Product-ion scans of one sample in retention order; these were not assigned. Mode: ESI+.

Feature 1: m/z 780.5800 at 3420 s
[
• 391.2760	100
• 390.2929	91
• 392.2664	45
• 762.6504	35
• 721.5184	21
• 389.3283	18
• 639.6550	9
• 393.2659	7
• 394.3132	7
• 761.7340	6
• 184.0273	6
• 597.4846	4
• 395.2731	4
]

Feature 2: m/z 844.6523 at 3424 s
[
• 786.6584	100
• 659.7375	49
• 826.7378	32
• 703.7625	31
• 785.7175	18
• 184.1072	16
• 661.3950	9
• 682.7200	7
• 605.7234	6
• 760.7156	6
• 808.7029	5
• 827.4762	5
• 788.2986	5
• 784.8010	5
• 809.7823	4
• 658.9483	4
• 801.4957	4
• 531.0435	4
• 488.2417	3
]

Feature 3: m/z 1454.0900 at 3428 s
[
• 719.6046	100
• 734.6240	95
• 735.6062	94
• 720.6605	85
• 736.7074	58
• 718.6689	52
• 733.7300	28
• 748.6986	22
• 706.6731	19
• 1395.2284	19
• 749.8381	14
• 732.6984	14
• 918.8303	9
• 750.6989	9
• 902.8177	8
• 903.6670	6
• 919.7257	6
• 1146.7318	4
• 843.8003	4
• 478.3719	4
• 901.6598	4
]

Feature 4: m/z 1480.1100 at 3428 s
[
• 761.6255	100
• 719.6245	94
• 762.7111	86
• 718.7112	66
• 760.6488	59
• 732.6748	56
• 748.6337	50
• 720.6721	47
• 734.7209	38
• 746.5654	37
• 776.8180	19
• 1421.2544	10
• 915.6482	9
• 945.8976	8
• 903.1726	8
• 735.7069	7
• 774.7549	7
• 733.7549	7
• 918.7596	7
• 917.7871	7
• 775.6550	6
• 944.8741	6
• 901.7500	6
• 943.5673	6
• 777.5672	6
• 787.7363	5
• 756.7178	5
• 932.8995	5
• 764.6458	5
• 864.0085	5
• 697.5509	4
• 1462.4485	4
• 763.6425	4
• 786.6357	4
• 747.5096	4
]

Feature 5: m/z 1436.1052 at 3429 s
[
• 718.6233	100
• 732.6952	11
• 901.8303	11
• 1377.4171	5
• 719.6614	3
]

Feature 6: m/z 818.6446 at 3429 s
[
• 184.0074	100
• 759.6174	35
• 677.5981	33
• 760.6643	28
• 633.6343	27
• 800.6544	21
• 758.6044	20
• 774.5797	19
• 676.7108	17
• 775.5988	16
• 550.3814	12
• 656.6976	7
• 734.6843	4
• 508.5028	4
]

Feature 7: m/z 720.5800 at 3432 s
[
• 183.9877	100
• 184.9813	25
• 185.9625	12
• 480.3162	5
• 479.3440	4
]

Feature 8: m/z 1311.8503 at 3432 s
[
• 1293.9230	100
• 734.5626	59
• 788.5599	46
• 804.9998	41
• 971.5833	38
• 732.8068	37
• 685.6006	36
• 611.8096	36
• 1021.8024	35
• 708.4445	28
• 928.8512	28
• 950.3641	28
• 1180.4318	27
• 1210.8131	26
• 1171.0861	25
• 1239.1909	22
• 968.7980	22
• 347.0829	22
• 605.6896	21
• 741.5164	19
• 1255.8627	19
• 439.6732	18
• 861.8846	18
• 767.6873	17
• 1239.9812	16
• 805.7062	15
• 893.8051	14
• 1065.4161	14
• 876.7035	13
• 1278.6562	13
• 1091.3912	12
• 738.0334	12
• 1092.0598	11
• 778.8231	10
• 842.5699	8
• 606.3002	7
]

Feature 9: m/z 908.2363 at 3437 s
[
• 355.0700	100
• 356.0704	70
• 285.0096	54
• 359.0295	42
• 299.0620	28
• 305.9801	27
• 341.0177	27
• 283.0189	24
• 281.0511	23
• 360.0291	22
• 342.0183	16
• 286.0107	15
• 300.0612	15
• 149.0448	15
• 223.0636	14
• 225.0428	12
• 184.0732	12
• 282.0523	10
• 430.0892	9
• 429.0905	8
• 306.9824	7
• 267.0002	6
• 371.1010	5
• 221.0839	4
• 224.0621	4
• 506.3621	4
• 213.7492	4
• 226.0421	3
• 173.9512	3
• 255.9198	3
• 394.2808	3
]

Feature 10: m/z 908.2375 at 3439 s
[
• 355.0700	100
• 359.0289	41
• 285.0097	37
• 299.0619	29
• 341.0184	23
• 281.0513	21
• 223.0638	16
• 149.0450	13
• 429.0882	10
• 305.9811	9
• 225.0430	8
• 266.9994	6
• 184.0742	4
• 415.0389	4
• 371.0975	3
]

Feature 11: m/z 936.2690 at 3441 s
[
• 918.0198	100
• 371.0830	46
• 918.8014	43
• 445.2910	39
• 355.0332	37
• 429.1257	36
• 519.1742	33
• 341.0615	32
• 796.7487	31
• 876.7284	31
• 280.9944	29
• 877.7509	28
• 875.7148	22
• 636.5703	17
• 780.1384	15
• 250.9737	14
• 800.8021	13
• 683.1620	13
• 883.0365	12
• 857.7891	12
• 535.5807	11
• 684.4467	11
• 529.5721	11
• 720.5624	11
• 622.5526	11
• 919.9208	11
• 737.5275	11
• 571.2394	11
• 596.2419	10
• 663.6078	10
• 861.8140	10
• 266.9444	10
• 791.6500	10
• 338.2594	9
• 565.1438	9
• 620.4346	9
]

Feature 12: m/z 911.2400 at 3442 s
[
• 371.0869	100
• 447.1234	86
• 373.0594	85
• 446.0994	84
• 372.0899	81
• 356.0066	69
• 355.0433	64
• 431.0713	63
• 448.0884	59
• 445.1122	58
• 280.9968	55
• 357.1093	55
• 430.1037	53
• 341.0408	49
• 432.1529	49
• 429.0465	46
• 282.9939	44
• 342.0700	44
• 342.9965	39
• 374.0757	39
• 282.0872	36
• 521.1927	36
• 266.9634	32
• 344.0721	26
• 892.7893	25
• 522.1383	24
• 358.0838	22
• 851.6071	22
• 650.6658	21
• 520.1466	21
• 268.9371	20
• 893.8651	19
• 284.0260	18
• 506.2380	16
• 504.1668	15
• 505.2147	14
]

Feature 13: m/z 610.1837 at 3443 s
[
• 355.0701	100
• 285.0099	30
• 221.0844	27
• 299.0620	21
• 149.0450	17
• 281.0515	15
• 239.0950	14
• 400.9851	11
• 415.0371	10
• 418.9957	7
• 344.9766	5
• 266.9994	4
• 167.0554	4
]

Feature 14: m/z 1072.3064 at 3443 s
[
• 1038.2839	100
• 355.1578	36
• 356.1477	23
• 429.0898	19
• 1036.8719	18
• 430.2279	15
• 503.1331	14
• 504.1057	14
• 281.0958	12
• 371.1216	8
• 341.0871	7
• 266.9615	5
• 445.3152	4
• 342.0974	4
• 1022.1482	4
• 282.0244	4
• 326.0286	3
]

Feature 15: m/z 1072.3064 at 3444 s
[
• 1037.1644	100
• 355.0588	56
• 429.0740	34
• 503.1023	27
• 281.0671	17
• 340.9872	13
• 445.1901	10
• 371.1832	9
• 577.0854	6
• 266.9283	5
• 799.1052	3
]

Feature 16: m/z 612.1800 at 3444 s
[
• 357.0680	100
• 355.0702	65
• 356.0708	41
• 285.0098	41
• 221.0844	38
• 149.0450	31
• 287.0070	29
• 299.0621	21
• 239.0950	20
• 402.9831	19
• 286.0102	16
• 223.0809	16
• 301.0591	16
• 281.0514	15
• 283.0488	12
• 420.9932	11
• 222.0852	11
• 300.0624	10
• 417.0353	10
• 241.0918	9
• 346.9746	7
• 282.0518	7
• 167.0554	7
• 151.0417	7
• 401.9853	6
• 400.9837	6
• 240.0961	6
• 266.9992	5
• 344.9758	5
• 418.9959	4
• 415.0360	4
• 268.9957	4
• 416.0376	4
• 225.0432	3
• 150.0435	3
]

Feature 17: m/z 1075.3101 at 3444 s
[
• 1040.2860	100
• 1039.3685	27
• 355.1284	23
• 356.0305	21
• 356.9976	17
• 431.1807	11
• 506.1799	11
• 430.2360	10
• 281.1356	10
• 429.2067	10
• 504.2743	10
• 371.2040	5
• 341.0484	5
• 372.0909	4
• 343.1278	4
• 503.0213	4
• 282.0986	4
• 448.1204	4
• 250.9356	4
• 358.1502	4
• 432.0680	3
• 341.9941	3
]

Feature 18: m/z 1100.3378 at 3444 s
[
• 355.0652	100
• 429.0805	63
• 503.1000	52
• 1037.2039	39
• 280.9901	34
• 371.0548	29
• 445.1467	27
• 340.9736	24
• 577.1031	15
• 266.9626	14
• 325.0233	8
• 415.1058	5
• 799.3706	5
• 1021.2067	4
• 355.8415	4
• 250.9711	4
• 519.1913	4
• 1082.0599	3
• 299.1552	3
]

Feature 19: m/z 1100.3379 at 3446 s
[
• 355.1367	100
• 356.0858	42
• 431.1282	39
• 281.0053	39
• 357.1353	39
• 504.2137	37
• 1039.3259	31
• 445.1905	30
• 429.1635	28
• 343.1779	24
• 505.1400	22
• 430.3218	22
• 371.2601	19
• 503.1559	19
• 1038.6382	17
• 446.1799	16
• 341.0604	16
• 342.0736	13
• 447.1553	12
• 327.0895	11
• 373.0665	10
• 579.2213	10
• 616.7235	9
• 295.1386	8
• 283.1366	8
• 578.1656	7
• 577.4786	7
• 269.0001	7
• 267.0763	6
• 325.0567	6
• 1057.7275	6
• 970.7314	6
• 1083.9709	6
• 251.0565	5
• 432.0691	5
• 498.3631	5
]

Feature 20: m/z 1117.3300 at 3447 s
[
• 612.7299	100
• 264.2481	54
• 630.8250	47
• 955.8115	32
• 1100.0854	32
• 631.6061	19
• 792.7114	18
• 606.7457	16
• 1088.9946	15
• 955.1650	15
• 611.6678	15
• 1085.9918	14
• 614.7424	14
• 601.6499	14
• 615.5598	13
• 402.4800	13
• 613.7620	11
• 366.4064	11
• 628.7837	7
• 1101.4885	5
]

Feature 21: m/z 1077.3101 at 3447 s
[
• 1042.1946	100
• 357.1004	16
• 356.1496	12
• 431.1299	9
• 358.0849	9
• 355.1207	7
• 432.1324	7
• 430.1632	7
• 429.0956	6
• 359.0744	5
• 506.1943	5
• 1040.5603	5
• 373.1905	5
• 283.0519	5
• 281.0566	5
• 505.2552	5
• 507.1275	4
• 343.0595	4
• 504.2311	4
• 447.2380	4
• 372.1371	4
• 282.0561	4
• 508.1975	3
• 341.0360	3
• 1026.3521	3
]

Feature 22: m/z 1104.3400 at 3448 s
[
• 355.1924	100
• 357.0995	99
• 430.2142	97
• 1041.3757	75
• 447.2103	65
• 431.1772	48
• 356.0789	44
• 429.2408	42
• 445.4436	41
• 506.1796	37
• 342.1460	35
• 1040.5992	33
• 505.2546	33
• 358.1751	29
• 359.0372	28
• 1087.3240	23
• 507.2755	22
• 282.1167	22
• 579.1782	21
• 432.1844	20
• 371.1887	19
• 504.1537	19
• 283.1190	19
• 343.1686	18
• 341.1118	17
• 595.2017	17
• 344.1202	16
• 743.5697	12
• 310.9380	10
• 248.8625	9
• 416.1276	9
• 446.1827	9
• 448.3397	9
• 433.1095	8
• 416.9964	7
• 374.8860	7
]

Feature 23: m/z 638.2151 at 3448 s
[
• 519.1100	100
• 621.3050	67
• 581.3008	66
• 355.2205	58
• 429.1690	47
• 582.3069	47
• 620.5363	41
• 283.3422	32
• 619.5897	30
• 311.3783	23
• 561.0441	18
• 305.2679	17
• 281.2331	15
• 310.3409	15
• 575.7653	13
• 309.3427	12
• 356.3387	11
• 381.3936	11
• 593.6019	10
• 603.4905	10
• 211.1004	10
• 437.6821	8
• 557.5437	8
• 517.5121	8
• 578.4596	8
• 399.4549	7
• 329.2310	6
• 269.2889	6
• 415.3571	6
• 193.2025	6
• 339.2486	5
• 297.0911	5
• 598.3121	5
• 353.3502	5
• 365.2959	5
• 394.3155	5
]

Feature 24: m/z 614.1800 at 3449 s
[
• 357.0678	100
• 359.0654	59
• 358.0679	47
• 287.0070	33
• 356.0706	30
• 223.0811	24
• 149.0449	23
• 301.0589	22
• 221.0844	22
• 355.0700	19
• 285.0097	15
• 241.0917	14
• 283.0485	14
• 239.0951	12
• 286.0100	12
• 222.0848	12
• 151.0416	11
• 404.9814	11
• 402.9833	10
• 419.0343	10
• 422.9912	8
• 288.0070	8
• 289.0055	8
• 299.0620	7
• 300.0620	7
• 240.0953	6
• 302.0591	6
• 403.9829	6
• 303.0564	6
• 417.0359	6
• 418.0350	6
• 346.9746	5
• 282.0521	5
• 281.0511	5
• 224.0813	5
• 348.9705	5
]

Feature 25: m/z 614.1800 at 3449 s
[
• 357.0837	100
• 359.0608	65
• 358.0680	53
• 356.1010	29
• 355.0885	17
• 581.1552	13
• 283.0238	6
• 373.1272	6
• 597.1424	5
• 223.0536	5
• 375.1475	4
• 221.0644	3
]

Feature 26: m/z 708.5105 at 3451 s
[
• 551.3284	100
• 607.3913	67
• 495.2662	62
• 663.4532	15
• 184.0732	5
• 439.2042	4
]

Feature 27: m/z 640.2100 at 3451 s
[
• 623.4886	100
• 311.2483	96
• 621.9409	95
• 307.3793	83
• 622.7194	81
• 595.1580	75
• 355.1182	70
• 520.1708	56
• 371.3589	55
• 308.3849	51
• 255.1696	34
• 577.5930	32
• 365.3025	31
• 469.3667	29
• 512.4708	28
• 521.3281	28
• 244.1932	28
• 193.1824	25
• 357.1590	24
• 222.1780	24
• 264.2336	23
• 506.5916	23
• 313.1944	22
• 251.1659	21
• 582.7610	21
• 583.4109	19
• 285.0598	19
• 428.7402	19
• 579.4553	18
• 261.3098	18
• 385.2061	18
• 598.1674	18
• 465.2523	17
• 303.0930	17
• 325.0692	15
• 581.3760	14
]

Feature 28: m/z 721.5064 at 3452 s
[
• 184.0734	100
• 185.0770	27
• 186.0779	27
• 187.0819	5
]

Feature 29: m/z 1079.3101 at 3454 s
[
• 1044.2732	100
]

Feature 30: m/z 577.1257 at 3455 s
[
• 355.1163	100
• 264.2563	93
• 558.5479	92
• 221.0104	84
• 559.5599	61
• 414.9890	48
• 281.0073	44
• 488.9762	29
• 265.2442	24
• 282.2807	20
• 546.5517	17
• 517.3792	11
• 239.2326	9
• 341.2453	7
• 247.2414	7
• 295.1410	6
• 547.5961	5
• 267.2052	5
• 560.4684	5
• 135.0657	4
• 532.4893	4
• 252.2904	4
• 356.1792	3
• 519.3168	3
• 415.8677	3
• 283.3062	3
]

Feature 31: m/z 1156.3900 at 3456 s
[
• 928.8658	100
• 430.1270	79
• 577.0924	76
• 761.0897	74
• 1138.8414	69
• 756.7418	67
• 883.9377	56
• 708.4895	55
• 995.1396	55
• 1137.8820	53
• 1099.8812	53
• 636.2585	53
• 1113.0421	51
• 830.5770	51
• 385.9104	48
• 1031.1217	48
• 668.9413	47
• 727.7432	45
• 550.5044	44
• 553.3873	42
• 1121.8989	39
• 1111.0291	39
• 637.5050	38
• 1114.7255	37
• 770.9203	36
• 1120.2832	32
• 1038.6519	31
• 351.1641	31
• 504.3322	27
• 422.4203	27
• 619.2362	26
• 929.8317	21
• 720.7423	20
• 1021.9344	19
• 1097.5934	17
• 693.4756	16
]

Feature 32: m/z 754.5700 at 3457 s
[
• 393.2842	100
• 613.5704	83
• 392.3058	62
• 394.2917	57
• 736.6124	36
• 362.2674	27
• 363.2745	17
• 361.2570	15
• 365.2531	9
• 364.2512	7
• 366.3040	5
• 390.2981	5
• 695.6229	4
• 391.3659	4
]

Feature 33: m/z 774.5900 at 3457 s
[
• 731.5654	100
• 184.0394	61
• 633.5742	18
• 651.5852	8
• 414.3134	7
• 390.2534	5
• 481.2910	3
• 774.5837	3
]

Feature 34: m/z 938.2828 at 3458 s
[
• 429.2076	100
• 889.1752	72
• 355.1555	43
• 903.3700	33
• 503.3260	20
• 651.1757	17
• 577.1147	16
• 445.1241	16
• 371.0795	13
• 281.0560	12
• 341.0453	11
• 888.0063	11
• 756.7382	8
• 753.9318	6
• 299.0175	5
• 425.2708	5
• 230.1884	5
• 655.4506	4
• 577.7249	4
• 665.2885	3
• 768.6385	3
• 514.3529	3
• 765.6959	3
• 635.7709	3
]

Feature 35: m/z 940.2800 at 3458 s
[
• 429.1190	100
• 891.2540	100
• 905.2595	84
• 431.0927	71
• 356.1442	50
• 430.1319	25
• 355.0613	21
• 504.9653	20
• 280.9895	17
• 880.3423	17
• 445.2281	17
• 373.1449	17
• 921.8597	16
• 342.0673	15
• 898.7661	15
• 519.2666	15
• 357.0478	15
• 827.0199	15
• 340.9947	14
• 695.7017	13
• 886.7476	13
• 369.0739	12
• 446.1275	11
• 296.1102	10
• 782.6785	9
• 266.8597	9
• 853.8268	9
• 493.2842	9
• 694.1039	9
• 650.3496	8
• 490.4264	8
• 906.2120	8
• 752.7887	8
• 904.1769	7
• 295.0667	7
• 343.0740	6
]

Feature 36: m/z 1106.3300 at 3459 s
[
• 1043.2841	100
• 357.0786	96
• 358.0860	81
• 356.0797	75
• 431.2130	63
• 449.2006	56
• 432.1454	47
• 503.0711	46
• 359.0415	45
• 505.0641	42
• 524.1785	31
• 374.0803	31
• 355.0666	29
• 446.2111	28
• 433.1571	28
• 1026.6704	27
• 327.0202	24
• 780.5231	23
• 282.1078	22
• 618.7163	20
• 944.9535	18
• 343.9305	17
• 285.0322	17
• 343.0057	17
• 439.3550	16
• 506.1158	15
• 1089.4135	15
• 360.1225	14
• 1050.2845	14
• 445.2048	14
• 663.7588	14
• 580.1340	14
• 943.7977	13
• 372.0394	13
• 924.9508	13
• 509.1608	13
]

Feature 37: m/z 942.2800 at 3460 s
[
• 907.2242	100
• 893.2740	52
• 430.1513	48
• 357.0488	37
• 429.1240	36
• 923.9838	29
• 358.0339	27
• 433.1029	26
• 355.1028	26
• 924.9237	24
• 447.2780	21
• 356.0468	17
• 281.0076	16
• 431.1481	14
• 522.2468	14
• 579.3380	13
• 264.2772	12
• 892.3256	11
• 520.1527	10
• 503.1747	10
• 655.3466	10
• 371.1752	10
• 330.2749	10
• 653.7969	9
• 670.2902	9
• 877.2720	8
• 482.3223	8
• 580.1956	8
• 631.6068	8
• 750.1774	8
• 671.3246	7
• 559.3448	7
• 550.6914	7
• 432.1428	7
• 222.1098	7
• 762.7986	7
]

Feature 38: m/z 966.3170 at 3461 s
[
• 429.0831	100
• 355.0599	68
• 889.2151	35
• 281.0471	17
• 445.1088	16
• 903.3301	15
• 371.1279	13
• 340.9355	13
• 503.1432	11
• 267.0179	10
• 519.1805	8
• 577.2031	7
• 947.9940	6
• 355.9484	3
• 948.7998	3
• 887.7722	3
]

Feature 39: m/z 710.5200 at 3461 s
[
• 553.3354	100
• 609.3976	72
• 497.2725	63
• 552.3323	57
• 496.2693	56
• 292.3003	49
• 608.3948	22
• 266.2844	19
• 665.4598	17
• 495.2664	13
• 551.3275	7
• 440.2059	5
• 184.0735	4
]

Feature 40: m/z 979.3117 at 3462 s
[
• 429.2255	100
• 503.1226	69
• 355.0735	31
• 281.0789	28
• 577.6858	19
• 969.1245	18
• 311.2122	17
• 962.9277	17
• 961.8373	17
• 898.9380	16
• 536.8428	16
• 696.4175	16
• 283.1904	14
• 833.8677	12
• 876.7194	12
• 637.6443	12
• 314.9269	11
• 251.0844	11
• 947.7448	10
• 430.7083	10
• 215.0645	10
• 667.6899	9
• 818.7675	9
• 578.7400	8
• 623.0986	8
• 713.1808	8
• 341.2127	8
• 267.0455	8
• 221.1271	7
• 846.6063	7
• 306.3614	7
• 748.9141	6
• 650.4165	6
• 370.2853	6
• 669.5507	6
• 920.9597	5
]

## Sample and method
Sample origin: Mus musculus
Instrument: LTQ Orbitrap Velos
Run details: material: lung; method: lipidomics LC-MS/MS positive mode, LTQ Orbitrap Velos; time: 4 days
Study: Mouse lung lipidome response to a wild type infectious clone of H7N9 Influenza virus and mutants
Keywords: omics, lipidomics, H7N9
